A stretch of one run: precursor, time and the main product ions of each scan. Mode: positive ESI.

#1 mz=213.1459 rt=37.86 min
185.0715 1
213.1457 100

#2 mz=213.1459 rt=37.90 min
185.0705 1
213.1457 100

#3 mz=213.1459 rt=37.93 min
95.0855 1
181.2095 1
185.0702 1
213.1457 100

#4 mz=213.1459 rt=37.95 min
57.0706 1
89.0599 1
185.0709 1
213.1457 100

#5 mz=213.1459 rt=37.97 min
89.0602 1
101.9570 1
113.0800 1
185.0706 1
213.1456 100

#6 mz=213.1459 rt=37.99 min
139.0026 1
140.9997 1
195.0977 1
213.1458 100

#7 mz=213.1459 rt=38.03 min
50.0699 1
52.0488 1
89.9296 1
185.0710 1
194.1552 1
213.1458 100

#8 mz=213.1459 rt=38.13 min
57.0706 2
83.9936 1
146.0590 1
150.8508 1
213.1458 100

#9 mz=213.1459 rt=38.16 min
69.0703 1
89.0605 1
93.8846 1
141.0003 1
185.0701 1
213.1458 100

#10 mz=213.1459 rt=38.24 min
137.9938 1
185.0714 1
213.1457 100

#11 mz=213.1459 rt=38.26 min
66.9267 1
83.0858 1
168.1019 1
185.0712 1
213.1457 100

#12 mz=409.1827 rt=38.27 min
55.0550 5
57.0706 50
59.9909 24
86.0966 1
89.0424 8
116.0530 100
117.0566 1
128.1432 4
130.0682 1
167.9939 1
172.1153 59
173.1190 1
204.0874 22

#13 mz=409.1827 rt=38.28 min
55.0549 5
57.0706 47
59.9909 20
89.0424 6
116.0530 100
128.1436 3
130.0685 2
172.1153 60
173.1187 3
204.0874 23

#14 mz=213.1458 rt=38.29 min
91.0544 1
168.1382 1
181.0284 1
185.0698 1
213.1455 100

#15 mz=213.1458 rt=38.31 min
168.1382 1
185.0717 1
213.1456 100

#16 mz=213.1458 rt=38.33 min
91.0543 4
168.1391 1
185.0704 4
213.1455 100

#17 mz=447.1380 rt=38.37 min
51.0022 5
136.0504 10
167.9934 100

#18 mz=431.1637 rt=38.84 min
57.0706 44
59.9909 26
116.0530 100
147.1724 2
159.9332 2
169.8906 2
172.1150 61
173.1203 3
227.0770 42
385.1309 2

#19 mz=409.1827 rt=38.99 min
55.0549 4
57.0706 46
59.9909 23
89.0424 7
116.0530 100
128.1432 3
130.0679 1
172.1152 56
173.1191 1
204.0874 20

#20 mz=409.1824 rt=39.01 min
55.0550 2
57.0706 34
59.9909 21
88.0669 1
89.0423 5
116.0530 100
117.0558 1
130.0680 1
162.8849 1
172.1152 76
173.1181 2
204.0876 24
205.0911 1

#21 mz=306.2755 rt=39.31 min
57.0706 16
83.0861 11
167.9938 29
222.1227 5
306.2760 100

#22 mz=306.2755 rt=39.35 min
57.0706 27
83.0862 7
167.9933 25
293.8037 7
306.2763 100

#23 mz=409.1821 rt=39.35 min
55.0549 5
57.0706 46
59.9909 23
62.8909 1
89.0424 5
102.0855 1
108.8492 1
116.0530 100
128.1435 3
130.0689 1
136.0499 1
172.1152 60
204.0874 22
310.9048 1

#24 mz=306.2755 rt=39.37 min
57.0705 8
167.9929 25
238.1791 6
306.2760 100

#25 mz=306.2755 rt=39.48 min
57.0705 25
167.9929 35
222.1233 8
242.9684 6
306.2760 100

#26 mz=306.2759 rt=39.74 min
57.0706 73
167.9929 58
222.1241 48
223.1066 26
306.2745 100

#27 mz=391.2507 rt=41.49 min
71.0860 4
149.0233 24
197.0114 20
198.9905 12
213.0065 32
214.9855 36
229.0012 100
230.0013 6
230.9813 6
232.9958 16
247.0116 18
248.9907 5
253.0737 20
267.0892 12
269.0689 17
283.0843 7
285.0637 14
391.2534 6

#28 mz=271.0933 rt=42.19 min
136.0505 100
226.1190 4
247.9258 5

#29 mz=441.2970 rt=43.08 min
86.0971 1
103.1230 3
129.1022 20
158.0322 2
174.1595 7
315.1561 3
324.3257 100
325.3290 32
369.3835 78
370.3867 33
441.2977 18

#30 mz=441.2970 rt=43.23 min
86.0968 3
103.1237 2
129.1022 19
130.1058 2
158.0328 1
174.1598 7
315.1554 3
324.3256 100
325.3288 30
326.3327 2
369.3834 79
370.3868 35
371.3911 1
395.3615 2
441.2966 20

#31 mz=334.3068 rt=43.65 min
69.0707 7
166.9850 6
167.9928 34
334.3073 100

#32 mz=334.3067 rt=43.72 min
69.0704 10
89.9602 5
105.9734 4
167.9933 54
334.3079 100

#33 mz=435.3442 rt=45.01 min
85.0652 3
122.1298 2
199.9415 2
203.9589 3
293.2907 3
323.2172 14
435.3445 100

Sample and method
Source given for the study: environmental samples
Study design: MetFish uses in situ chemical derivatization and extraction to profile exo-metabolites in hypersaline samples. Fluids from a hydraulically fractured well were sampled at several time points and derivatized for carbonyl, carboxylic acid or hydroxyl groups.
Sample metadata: method: carboxylic derivatization
Project: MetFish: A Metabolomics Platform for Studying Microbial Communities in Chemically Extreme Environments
